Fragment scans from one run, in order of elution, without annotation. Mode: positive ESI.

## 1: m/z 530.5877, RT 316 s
514.0759 (15), 513.1784 (20), 512.2253 (28), 511.9471 (25), 503.2163 (21), 496.1763 (12), 495.2592 (14), 484.0528 (18), 459.2382 (34), 377.2555 (16), 376.2062 (53), 302.0864 (47), 245.1410 (12), 229.0871 (100)

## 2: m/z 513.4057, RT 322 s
502.7748 (3), 486.2028 (10), 455.2072 (2), 415.1790 (3), 414.6621 (18), 414.1713 (41), 374.1175 (7), 373.1707 (37), 356.0582 (10), 355.1344 (6), 246.1032 (11), 245.1156 (100), 199.1137 (6), 171.1557 (5)

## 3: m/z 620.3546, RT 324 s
611.2092 (17), 576.1787 (18), 575.1986 (55), 574.7804 (24), 573.7772 (29), 573.0359 (21), 548.2332 (24), 547.2667 (100), 535.8923 (19), 503.2145 (19), 468.0848 (18), 459.1764 (31), 248.8960 (17), 205.0984 (48)

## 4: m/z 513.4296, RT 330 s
497.1375 (11), 496.2607 (18), 495.8882 (16), 495.1823 (18), 494.9911 (16), 494.0141 (12), 492.9956 (16), 487.1632 (11), 455.3042 (11), 414.1675 (55), 373.1169 (39), 356.0587 (15), 344.1643 (25), 245.0971 (100)

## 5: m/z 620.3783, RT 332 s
603.8481 (45), 603.1290 (75), 601.4229 (51), 574.8414 (45), 574.5101 (56), 573.7841 (80), 573.0797 (56), 561.6083 (49), 554.9768 (67), 547.1979 (84), 500.1915 (43), 483.0314 (100), 471.8885 (46), 204.9680 (51)

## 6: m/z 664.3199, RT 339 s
648.0344 (22), 647.1174 (23), 646.0630 (34), 645.0842 (24), 629.0025 (15), 628.0180 (17), 617.9799 (11), 608.3371 (28), 607.5078 (15), 607.2725 (100), 552.3041 (32), 551.3033 (72), 496.2426 (22), 495.3002 (21)

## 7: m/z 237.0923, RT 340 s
219.1265 (18), 218.0713 (3), 217.1260 (21), 207.0983 (14), 201.1219 (18), 195.0800 (16), 189.1365 (18), 177.0258 (8), 175.1041 (5), 159.0583 (7), 149.9989 (5), 145.0697 (4), 119.0536 (3), 118.0670 (100)

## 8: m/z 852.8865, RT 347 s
708.3959 (12), 707.3889 (47), 706.9374 (1), 706.6288 (12), 706.4261 (100), 561.3074 (3), 560.3607 (4), 399.3522 (7), 398.3415 (23), 380.3278 (3)

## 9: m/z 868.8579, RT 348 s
851.4692 (4), 850.4174 (12), 805.3345 (4), 724.3111 (10), 723.3904 (45), 722.3942 (100), 708.4302 (6), 707.5180 (6), 707.3882 (47), 706.4406 (95), 560.2406 (8), 399.3415 (22), 398.3359 (58), 380.3224 (8)

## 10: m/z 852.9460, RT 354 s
841.2407 (1), 817.2449 (1), 815.1306 (1), 708.3953 (12), 707.4100 (56), 706.6947 (2), 706.4196 (100), 561.3534 (2), 560.3787 (3), 400.3433 (1), 399.3102 (6), 398.3267 (26), 380.3832 (2), 366.3143 (1)

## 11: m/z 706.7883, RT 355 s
679.4904 (2), 677.3988 (2), 670.2835 (2), 658.8901 (2), 562.3683 (6), 561.5393 (4), 561.3218 (36), 560.3442 (100), 454.3655 (2), 412.2432 (2), 399.3196 (19), 398.3351 (43), 380.2735 (5), 366.3239 (3)

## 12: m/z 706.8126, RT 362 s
688.9907 (9), 687.8334 (15), 672.0972 (8), 671.1315 (9), 670.0065 (14), 659.9719 (10), 595.4927 (8), 580.8572 (11), 562.2982 (14), 561.3196 (61), 560.3115 (100), 399.2753 (17), 398.3734 (68), 380.3285 (25)

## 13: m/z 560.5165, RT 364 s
544.0863 (42), 543.1851 (73), 542.5659 (100), 542.1743 (77), 533.5437 (80), 526.0574 (56), 523.8999 (85), 520.8342 (67), 513.8579 (53), 476.9136 (46), 449.8250 (43), 447.7726 (63), 446.7857 (73), 387.1276 (45)

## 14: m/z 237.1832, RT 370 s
219.1231 (4), 217.0791 (5), 201.1375 (3), 195.0289 (19), 191.2162 (3), 189.1867 (9), 181.0472 (3), 177.9152 (3), 177.0772 (11), 161.0827 (4), 159.1720 (2), 150.0400 (5), 125.1560 (5), 118.0471 (100)

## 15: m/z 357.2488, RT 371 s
341.2219 (20), 340.2796 (17), 339.2391 (22), 339.0834 (100), 338.1554 (96), 336.9890 (26), 327.1231 (18), 284.9752 (60), 283.9360 (17), 283.1140 (21), 281.0316 (91), 266.9883 (38), 262.9968 (37), 172.8967 (16)

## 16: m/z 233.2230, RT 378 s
218.0169 (100), 215.0663 (26), 213.9348 (18), 205.0525 (48), 203.0163 (12), 191.1414 (33), 177.0543 (57), 175.0274 (14), 163.1760 (16), 160.9550 (15), 160.0160 (13), 146.9821 (20), 145.9594 (15), 119.1293 (16)

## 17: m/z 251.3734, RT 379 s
233.1339 (3), 233.0072 (21), 232.0210 (11), 231.2244 (4), 221.0815 (4), 217.1468 (3), 216.0001 (4), 215.0249 (100), 204.9229 (3), 203.1381 (3), 197.1129 (3), 193.9822 (5), 177.1268 (2), 117.1282 (2)

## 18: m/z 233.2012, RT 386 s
218.1185 (48), 216.9910 (51), 214.1425 (74), 213.0354 (62), 200.9593 (100), 196.9903 (47), 187.1251 (52), 177.0478 (85), 173.0842 (51), 161.1425 (53), 145.0933 (52), 140.9765 (72), 131.0215 (60), 126.9907 (50)

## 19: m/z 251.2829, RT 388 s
241.0844 (13), 233.0922 (73), 232.2056 (37), 231.0734 (88), 229.1635 (13), 221.1635 (14), 214.9968 (100), 209.1432 (39), 207.0903 (10), 193.0197 (12), 189.0262 (16), 176.1157 (10), 159.9594 (11), 146.8726 (13)

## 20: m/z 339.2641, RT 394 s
322.0560 (19), 321.0950 (100), 320.1908 (1), 319.1617 (2), 293.1788 (2), 283.0136 (1), 278.9800 (1), 277.0146 (1), 227.0997 (1), 179.0887 (5), 161.0779 (13), 133.1398 (1), 119.1102 (3)

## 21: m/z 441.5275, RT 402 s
425.2309 (11), 424.2512 (38), 423.2743 (100), 422.2621 (6), 411.2232 (8), 407.2927 (3), 406.2567 (8), 405.2945 (21), 365.2242 (4), 353.2293 (3), 303.1026 (3), 297.2317 (4), 285.0993 (3), 281.1466 (4)

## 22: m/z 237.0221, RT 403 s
219.1280 (17), 217.1278 (8), 195.0613 (14), 189.1449 (7), 179.0835 (3), 177.9562 (5), 177.0320 (6), 176.0334 (2), 175.0837 (3), 161.0964 (2), 149.9898 (6), 118.0704 (100), 108.0988 (3), 102.1364 (2)

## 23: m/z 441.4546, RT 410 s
425.2470 (20), 424.2408 (24), 423.2643 (100), 422.2523 (23), 406.2871 (9), 405.2536 (32), 404.2206 (5), 387.2527 (8), 383.1476 (8), 369.0667 (5), 352.1223 (5), 347.2678 (7), 281.1483 (5), 279.1587 (5)

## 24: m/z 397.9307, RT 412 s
388.1780 (24), 382.3038 (27), 381.2294 (68), 380.2771 (34), 379.1835 (59), 378.2389 (100), 363.1934 (45), 326.1497 (20), 310.0667 (27), 283.2022 (43), 282.2838 (87), 253.2386 (29), 229.0088 (26), 213.0843 (20)

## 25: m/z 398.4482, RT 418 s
389.1255 (22), 382.1911 (49), 381.2993 (47), 380.1802 (55), 379.1449 (100), 377.7158 (32), 354.2308 (29), 310.2311 (45), 309.2222 (24), 306.0984 (21), 290.2592 (21), 283.2029 (22), 271.2114 (22), 171.2168 (27)

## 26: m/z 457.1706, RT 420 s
440.2246 (36), 439.2409 (90), 438.2581 (28), 437.2543 (69), 422.2434 (17), 421.2399 (100), 420.1723 (15), 419.2700 (41), 411.2682 (16), 404.2151 (12), 403.2123 (47), 393.2217 (21), 335.2009 (12), 263.1355 (11)

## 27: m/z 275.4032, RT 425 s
257.1502 (42), 239.1324 (49), 229.1365 (20), 197.1349 (16), 183.0856 (19), 173.1227 (30), 161.1561 (32), 160.1638 (10), 159.1487 (100), 157.1078 (18), 147.1650 (19), 145.1292 (17), 131.1667 (11), 105.0891 (14)

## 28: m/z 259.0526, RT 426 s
241.1560 (18), 240.1610 (22), 239.1335 (100), 229.1931 (13), 197.1132 (11), 175.0812 (18), 173.1234 (12), 171.1984 (9), 169.0834 (10), 159.1459 (52), 157.1016 (34), 155.0456 (9), 145.1461 (19), 131.1072 (11)

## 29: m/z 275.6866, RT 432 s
257.1711 (59), 240.1776 (13), 239.1407 (47), 229.2386 (14), 183.1198 (20), 173.0690 (18), 161.1141 (35), 160.0975 (12), 159.0936 (100), 157.0808 (17), 155.0940 (10), 147.1665 (19), 145.0432 (15), 131.1139 (15)

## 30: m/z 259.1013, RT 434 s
241.1079 (100), 239.1615 (98), 235.8413 (9), 231.0019 (8), 207.9865 (9), 207.0705 (55), 199.1432 (15), 187.0817 (18), 183.1024 (9), 173.9941 (35), 173.0798 (10), 169.0402 (12), 159.1151 (46), 157.0412 (12)

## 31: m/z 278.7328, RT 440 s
261.1873 (100), 259.2050 (43), 243.1694 (65), 241.2544 (19), 177.1579 (19), 173.1803 (19), 163.1288 (30), 161.1609 (38), 159.2052 (16), 149.1642 (86), 147.0902 (22), 135.1147 (39), 123.1230 (20), 121.1406 (62)

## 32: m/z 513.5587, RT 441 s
497.1769 (7), 496.1843 (14), 495.3798 (7), 495.1369 (15), 494.0874 (16), 478.2171 (6), 465.9992 (8), 455.1410 (9), 453.9981 (11), 388.1663 (20), 387.1775 (100), 370.1682 (9), 369.1148 (29), 295.1184 (9)

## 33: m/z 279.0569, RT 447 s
261.1790 (100), 259.1839 (93), 243.1684 (62), 241.1913 (42), 173.1048 (26), 163.0972 (38), 161.0856 (45), 149.1069 (59), 147.1056 (30), 137.0798 (27), 135.1346 (87), 133.0747 (26), 123.1169 (37), 121.1338 (52)

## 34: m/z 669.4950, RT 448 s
651.2573 (10), 650.1514 (5), 641.3705 (19), 626.7987 (5), 622.8383 (5), 508.2795 (4), 507.2518 (30), 506.2491 (100), 478.1831 (5), 408.2084 (17), 407.2202 (48), 376.0705 (5), 357.1610 (8), 294.1211 (13)

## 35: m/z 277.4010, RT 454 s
259.1196 (100), 241.1879 (54), 231.1425 (34), 221.0755 (39), 195.0988 (24), 179.1414 (28), 177.1520 (30), 163.1541 (44), 161.1033 (34), 149.1562 (97), 147.1669 (36), 135.1093 (24), 121.1382 (37), 119.0791 (27)

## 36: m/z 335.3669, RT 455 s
319.1894 (1), 318.8966 (2), 318.1863 (14), 317.1953 (100), 316.0720 (1), 300.3002 (3), 299.1344 (11), 292.1470 (1), 291.0545 (2), 259.1157 (2), 151.0218 (2), 131.0526 (2), 111.1469 (1)

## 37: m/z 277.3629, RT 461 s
259.1958 (100), 241.1464 (62), 231.1719 (24), 221.1176 (23), 185.1441 (23), 173.1450 (25), 163.1078 (53), 161.1486 (43), 159.1806 (27), 149.1404 (74), 147.1387 (27), 135.1501 (38), 133.1283 (24), 121.1452 (32)

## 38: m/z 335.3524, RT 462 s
319.0728 (2), 318.1530 (20), 317.1465 (100), 316.0909 (5), 315.1381 (10), 300.1893 (3), 299.2231 (11), 289.0140 (2), 288.1772 (3), 259.1310 (3), 257.0149 (2), 252.1636 (2), 231.1459 (3), 151.0470 (4)

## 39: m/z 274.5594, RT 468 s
257.2791 (13), 256.2545 (100), 255.1546 (3), 254.1856 (2), 239.8042 (2), 239.1909 (4), 230.1647 (5), 228.0483 (2), 215.1271 (3), 197.1003 (1), 189.8667 (2), 171.2150 (1), 163.0531 (2), 106.0888 (11)

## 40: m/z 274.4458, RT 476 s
257.1322 (12), 256.2097 (100), 255.2068 (17), 254.1819 (14), 249.8651 (6), 243.1932 (7), 230.1131 (7), 189.1277 (6), 187.1419 (5), 159.0672 (6), 149.0737 (7), 145.0805 (10), 144.0941 (21), 106.0952 (12)

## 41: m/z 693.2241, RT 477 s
676.2524 (11), 675.3015 (30), 666.3148 (31), 665.3280 (100), 664.3404 (14), 649.3232 (14), 648.3253 (41), 647.2814 (40), 594.2695 (18), 593.2391 (24), 567.3069 (12), 566.2548 (29), 552.2767 (22), 506.2680 (21)

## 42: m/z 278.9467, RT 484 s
261.2110 (100), 259.1930 (44), 243.2053 (44), 241.1681 (41), 233.2240 (46), 179.1374 (16), 177.1447 (17), 175.1357 (25), 163.1479 (33), 161.0980 (17), 149.1197 (19), 135.1732 (42), 127.1449 (39), 121.1634 (26)

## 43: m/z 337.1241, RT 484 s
320.2047 (14), 319.1876 (100), 318.1807 (14), 317.1974 (70), 302.2457 (3), 301.1923 (19), 299.1469 (2), 261.1580 (4), 195.0842 (2), 163.0531 (1), 131.1156 (1)

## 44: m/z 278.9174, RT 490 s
261.2327 (100), 259.1706 (66), 243.1786 (34), 241.1684 (44), 233.2059 (30), 217.1804 (38), 207.1404 (21), 177.1077 (24), 163.1746 (25), 153.1333 (21), 149.0997 (24), 135.1462 (35), 127.0833 (47), 121.1517 (21)

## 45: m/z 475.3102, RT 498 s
459.2101 (21), 458.1197 (22), 457.1162 (80), 456.2471 (15), 439.9371 (4), 439.2571 (5), 430.0063 (14), 423.1979 (4), 349.2399 (11), 332.2370 (23), 331.2216 (77), 330.8157 (7), 314.1631 (22), 313.1733 (100)

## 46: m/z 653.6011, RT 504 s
626.3105 (5), 625.2669 (21), 508.2498 (7), 507.2726 (30), 506.2556 (100), 478.3070 (8), 441.2140 (4), 408.2288 (8), 407.2068 (40), 406.4229 (4), 379.2828 (4), 295.1653 (6), 294.1261 (17), 195.1203 (4)

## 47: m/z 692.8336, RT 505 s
675.3300 (29), 666.3863 (26), 665.3392 (100), 664.3115 (14), 649.2600 (11), 648.3022 (22), 647.3106 (40), 594.3179 (9), 593.2592 (16), 567.2872 (11), 566.2825 (35), 552.2338 (24), 506.2374 (8), 407.1616 (10)

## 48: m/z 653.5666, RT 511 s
636.3057 (6), 635.3262 (6), 634.0223 (4), 626.3946 (6), 625.2863 (23), 605.8192 (6), 507.2513 (28), 506.2393 (100), 478.2766 (7), 431.2994 (4), 408.2210 (18), 407.2131 (33), 374.1321 (5), 294.1283 (14)

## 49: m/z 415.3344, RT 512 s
398.1183 (2), 397.1380 (14), 295.0571 (32), 279.1174 (7), 277.0834 (11), 259.0754 (4), 247.0535 (10), 151.0917 (4), 145.0121 (3), 133.0803 (16), 127.0608 (6), 120.1505 (6), 119.1181 (100), 115.1264 (1)

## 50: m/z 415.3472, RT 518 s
399.1447 (3), 397.2399 (4), 397.0462 (14), 374.0613 (4), 295.0692 (35), 278.0981 (5), 277.0667 (9), 247.0315 (5), 150.9965 (6), 133.1058 (11), 127.0008 (5), 120.0945 (12), 119.1173 (100), 117.1065 (5)

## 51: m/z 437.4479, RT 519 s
421.0493 (6), 420.0304 (6), 419.2547 (11), 418.0779 (21), 377.0357 (6), 374.1211 (6), 337.1191 (5), 304.0783 (8), 303.0816 (100), 293.0809 (5), 291.1468 (4), 279.0793 (7), 244.0835 (5), 243.0849 (5)

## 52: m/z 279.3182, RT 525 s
261.1977 (90), 259.2067 (32), 243.1523 (100), 241.1948 (21), 219.1698 (30), 195.0798 (19), 181.1447 (28), 177.1210 (24), 167.0933 (30), 165.1249 (20), 163.1501 (21), 149.1296 (35), 135.1680 (24), 121.1380 (22)

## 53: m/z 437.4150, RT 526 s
426.4022 (15), 421.3217 (46), 420.1557 (15), 419.3060 (23), 419.1227 (98), 418.1841 (41), 402.0396 (23), 401.2791 (18), 391.2513 (23), 379.1660 (14), 325.1113 (20), 303.0945 (100), 285.0405 (15), 211.1511 (21)

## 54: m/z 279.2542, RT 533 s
261.1953 (100), 260.1392 (32), 259.1723 (54), 243.1962 (83), 241.1267 (30), 219.1271 (33), 195.0753 (24), 179.1040 (21), 177.1467 (29), 163.1174 (37), 149.1185 (64), 135.0705 (34), 121.1227 (25), 107.0922 (23)

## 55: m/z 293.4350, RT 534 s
276.1762 (5), 275.1840 (100), 257.1755 (21), 239.1772 (15), 229.1576 (9), 215.1434 (5), 191.0526 (7), 177.1615 (4), 165.1116 (12), 163.1178 (6), 161.0834 (4), 159.1281 (6), 137.0712 (23), 109.1310 (7)

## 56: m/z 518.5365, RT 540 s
502.2145 (2), 501.2843 (23), 500.2766 (90), 406.0233 (1), 185.9981 (1), 185.0623 (7), 184.0553 (100)

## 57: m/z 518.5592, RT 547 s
503.2826 (9), 502.3027 (10), 501.2478 (25), 500.2566 (100), 499.2658 (7), 482.7822 (3), 480.0963 (4), 471.0370 (4), 470.1952 (3), 455.2136 (3), 317.1802 (3), 185.0268 (6), 184.0320 (84), 177.0099 (4)

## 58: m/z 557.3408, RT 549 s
541.0188 (9), 540.0227 (33), 539.0527 (100), 527.9989 (2), 527.0508 (11), 526.0400 (33), 525.0605 (43), 523.9767 (2), 514.0750 (3), 513.0915 (7), 511.0870 (1), 497.0333 (2)

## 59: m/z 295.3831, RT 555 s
278.1984 (13), 277.1943 (100), 259.2220 (11), 241.1651 (18), 231.2211 (4), 193.1326 (4), 177.1432 (3), 167.1217 (16), 165.0953 (5), 161.0433 (3), 159.1633 (3), 147.0740 (3), 137.0505 (15), 109.1126 (3)

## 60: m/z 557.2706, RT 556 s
541.0403 (10), 539.9702 (25), 539.0363 (100), 528.0957 (2), 527.0176 (11), 526.0300 (34), 525.0408 (46), 524.0111 (3), 513.9554 (2), 513.0360 (7), 512.0167 (2), 511.0151 (4), 449.1892 (2), 327.0216 (2)

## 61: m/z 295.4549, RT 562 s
278.2165 (9), 277.1888 (100), 276.1774 (7), 259.1398 (11), 248.0255 (9), 241.1567 (15), 221.1111 (5), 210.1160 (3), 177.1012 (3), 167.1314 (14), 165.0356 (3), 159.1262 (3), 149.0903 (2), 137.0740 (11)

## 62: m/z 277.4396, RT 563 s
259.1765 (90), 241.1846 (100), 231.1412 (29), 217.1758 (78), 213.1626 (25), 207.1235 (26), 195.0489 (32), 163.1017 (42), 161.0846 (34), 149.0724 (44), 147.1283 (34), 135.1050 (31), 121.1273 (55), 109.0510 (24)

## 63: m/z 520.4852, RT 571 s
504.2085 (2), 503.2997 (22), 502.3092 (81), 185.0715 (8), 184.0697 (100)

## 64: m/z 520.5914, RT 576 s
504.4221 (1), 504.2201 (2), 503.2912 (27), 502.2879 (100), 497.1811 (2), 478.5231 (2), 387.2405 (1), 185.0739 (5), 184.0410 (93), 177.9597 (1)

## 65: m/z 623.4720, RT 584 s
605.1469 (35), 604.2134 (37), 602.9564 (31), 593.6474 (51), 578.0915 (39), 577.1689 (39), 576.1281 (100), 569.1122 (29), 563.1142 (31), 551.1794 (46), 524.8008 (30), 495.2267 (34), 477.2525 (36), 423.1659 (80)

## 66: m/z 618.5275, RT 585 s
602.2250 (31), 601.2415 (100), 600.3377 (57), 599.3260 (27), 573.8661 (22), 560.1008 (21), 539.3162 (14), 530.1334 (18), 529.1151 (26), 500.3344 (17), 499.3188 (74), 483.2427 (67), 353.1291 (17), 351.2447 (47)

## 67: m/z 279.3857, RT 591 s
261.2022 (100), 244.2199 (15), 243.1872 (94), 219.1381 (14), 195.1261 (16), 179.1393 (15), 173.1164 (16), 167.1060 (27), 165.1973 (14), 163.1550 (14), 159.1337 (19), 153.0793 (15), 149.0664 (22), 137.1265 (14)

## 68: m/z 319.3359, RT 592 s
309.1157 (15), 301.2061 (100), 291.9587 (13), 289.8657 (16), 283.0390 (38), 278.9593 (12), 273.8965 (19), 273.3345 (13), 270.3344 (50), 226.2718 (29), 220.9906 (15), 189.1468 (26), 188.1792 (24), 119.1465 (13)

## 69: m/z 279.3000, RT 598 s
261.2211 (99), 259.1978 (100), 243.1817 (77), 241.1853 (63), 219.2004 (39), 195.1129 (31), 177.1148 (38), 175.1339 (31), 173.1475 (30), 163.1046 (59), 161.1397 (41), 149.1449 (89), 135.1420 (77), 121.1100 (47)

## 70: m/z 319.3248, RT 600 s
313.6788 (23), 301.2274 (100), 299.3110 (81), 291.7933 (19), 289.7563 (20), 283.0152 (31), 282.3267 (25), 270.2167 (27), 267.0073 (20), 256.2584 (25), 255.0555 (23), 231.0040 (51), 185.0663 (18), 172.1477 (24)

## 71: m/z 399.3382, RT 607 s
387.2242 (2), 383.2139 (17), 382.1782 (2), 381.2466 (2), 380.3549 (2), 376.6707 (1), 300.1118 (14), 299.1116 (100), 296.3633 (3), 271.1536 (4), 263.9039 (1), 200.0889 (2), 199.0484 (41), 142.9724 (3)

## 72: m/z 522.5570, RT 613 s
512.3365 (1), 506.3199 (2), 505.3224 (16), 504.3006 (85), 185.0496 (5), 184.0372 (100)

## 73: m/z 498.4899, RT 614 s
482.2943 (5), 481.3196 (33), 480.3254 (100), 479.4144 (2), 478.4791 (2), 327.2482 (1), 236.1753 (10)

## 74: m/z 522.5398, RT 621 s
510.0236 (5), 506.2786 (2), 505.2911 (33), 504.3238 (100), 503.3565 (4), 503.0042 (3), 486.1758 (3), 479.2186 (3), 476.0761 (4), 475.2197 (3), 365.3770 (3), 185.0800 (4), 184.0781 (58), 177.1782 (4)

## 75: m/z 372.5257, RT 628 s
355.9612 (6), 355.1954 (6), 354.8904 (4), 354.2568 (20), 353.3145 (7), 335.2989 (3), 317.2201 (2), 310.2834 (9), 300.2494 (22), 284.2306 (21), 283.2516 (100), 282.2780 (9), 268.3260 (3), 116.1149 (13)

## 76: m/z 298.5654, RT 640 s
280.1851 (12), 279.2226 (100), 278.0657 (13), 277.1781 (3), 262.0580 (3), 261.1902 (5), 243.2008 (3), 224.2720 (4), 218.1163 (6), 208.9283 (3), 183.1180 (8), 151.0847 (5), 147.1335 (4), 122.9908 (3)

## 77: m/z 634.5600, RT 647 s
619.3873 (3), 618.3404 (22), 617.2859 (100), 616.7714 (3), 573.3195 (3), 529.2200 (4), 493.2332 (2), 492.2324 (3), 491.2389 (5), 336.1582 (2), 335.1348 (7), 292.2113 (7), 291.2021 (11), 220.9931 (4)

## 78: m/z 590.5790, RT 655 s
574.9757 (2), 574.2670 (23), 573.2418 (100), 572.8311 (4), 572.3303 (3), 571.3021 (3), 485.3012 (2), 447.1895 (10), 335.1351 (2), 317.2717 (3), 292.0409 (3), 291.1756 (13), 283.0742 (3), 255.0906 (4)

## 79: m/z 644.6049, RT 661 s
628.2993 (14), 627.2695 (37), 626.3834 (32), 625.3738 (20), 625.0333 (6), 624.4298 (7), 598.1693 (7), 597.1967 (6), 577.3488 (6), 460.2963 (10), 459.2398 (100), 415.2388 (9), 371.2071 (13), 265.0873 (6)

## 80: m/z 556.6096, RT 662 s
540.3291 (19), 539.9657 (8), 539.2814 (53), 538.4091 (9), 526.0214 (7), 525.0077 (12), 507.4455 (5), 480.1453 (4), 478.2412 (13), 458.7072 (6), 372.2071 (13), 371.2345 (100), 327.1288 (5), 177.1306 (5)

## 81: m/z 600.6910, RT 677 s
584.3290 (15), 583.3397 (100), 582.3568 (10), 581.2378 (4), 578.3189 (4), 518.8684 (4), 505.1756 (4), 495.3304 (4), 483.4013 (3), 416.2199 (8), 415.2034 (49), 327.1449 (6), 257.1789 (8), 204.1469 (3)

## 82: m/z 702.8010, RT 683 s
686.3659 (14), 685.3787 (90), 683.4193 (11), 682.6106 (4), 641.3082 (5), 597.3444 (5), 504.2038 (15), 503.2334 (100), 415.1912 (8), 397.2042 (4), 353.1484 (5), 309.2072 (5), 265.1276 (5), 221.0414 (8)

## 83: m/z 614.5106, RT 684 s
598.3196 (22), 597.3218 (100), 596.9351 (10), 595.3500 (4), 553.3596 (4), 523.4486 (4), 509.3969 (6), 501.3570 (4), 500.3394 (10), 416.2258 (8), 415.2146 (37), 327.2147 (7), 309.0729 (5), 221.1247 (5)

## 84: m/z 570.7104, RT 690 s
554.3467 (12), 553.3121 (53), 552.2642 (3), 551.8899 (2), 373.2290 (2), 372.2289 (19), 371.1903 (100), 353.0672 (3), 328.1376 (2), 327.1421 (2), 283.1232 (2), 271.0951 (2), 221.1281 (2), 177.0753 (6)

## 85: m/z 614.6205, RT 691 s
598.3439 (11), 597.3088 (61), 596.4431 (3), 416.1729 (14), 415.2076 (100), 397.2014 (3), 372.1325 (3), 371.1338 (5), 327.1545 (6), 315.2537 (4), 309.0928 (3), 283.1630 (4), 221.1396 (7), 177.1037 (6)

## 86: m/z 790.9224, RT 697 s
774.4615 (27), 773.4445 (100), 729.2687 (8), 591.2577 (15), 509.3900 (4), 353.1504 (11), 327.2300 (3), 315.1581 (8), 314.8763 (4), 309.1858 (4), 283.1147 (4), 271.1844 (8), 265.1640 (5), 264.8056 (4)

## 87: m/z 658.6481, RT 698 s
642.3741 (20), 641.3420 (100), 640.3020 (40), 639.4806 (4), 597.3508 (4), 553.3375 (7), 460.1971 (11), 459.2171 (65), 415.2471 (5), 315.0549 (5), 309.0339 (4), 271.0144 (5), 265.1318 (5), 221.0168 (5)

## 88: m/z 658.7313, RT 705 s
643.3770 (3), 642.3419 (22), 641.3600 (100), 640.4633 (5), 597.3524 (5), 460.3001 (6), 459.2086 (28), 397.1804 (3), 371.1435 (3), 315.1761 (8), 314.3505 (4), 309.0577 (5), 270.8582 (4), 221.1072 (6)

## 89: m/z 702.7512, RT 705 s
686.3527 (63), 685.3894 (100), 685.1250 (47), 641.2725 (6), 503.2762 (30), 465.3370 (5), 397.2195 (13), 353.0935 (5), 316.0842 (6), 315.2795 (20), 308.9858 (5), 283.1163 (7), 271.1185 (10), 265.1042 (9)

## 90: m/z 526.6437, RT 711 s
511.2327 (1), 510.3003 (31), 509.3257 (100), 466.3383 (1), 421.3022 (1), 328.1603 (2), 327.1421 (16), 315.2105 (4), 272.2767 (1), 271.1134 (2), 265.1236 (1), 221.1229 (2), 177.1165 (2)

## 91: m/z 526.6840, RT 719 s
511.3473 (2), 510.2857 (26), 509.3471 (100), 508.5809 (3), 508.1861 (2), 483.7505 (1), 421.3193 (2), 328.2350 (5), 327.2046 (32), 315.1727 (6), 271.2281 (4), 239.1180 (1), 221.0911 (3), 177.0290 (2)

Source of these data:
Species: Fungi
MS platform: amaZon X
Preparation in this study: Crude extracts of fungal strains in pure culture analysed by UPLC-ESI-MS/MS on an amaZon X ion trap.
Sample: material: crude extract of pure fungal culture; setting: root endosphere isolate; method: UPLC-ESI-MS/MS, amaZon X
Dataset: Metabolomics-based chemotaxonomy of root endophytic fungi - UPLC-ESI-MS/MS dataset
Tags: Endophytes, Fungi
Repository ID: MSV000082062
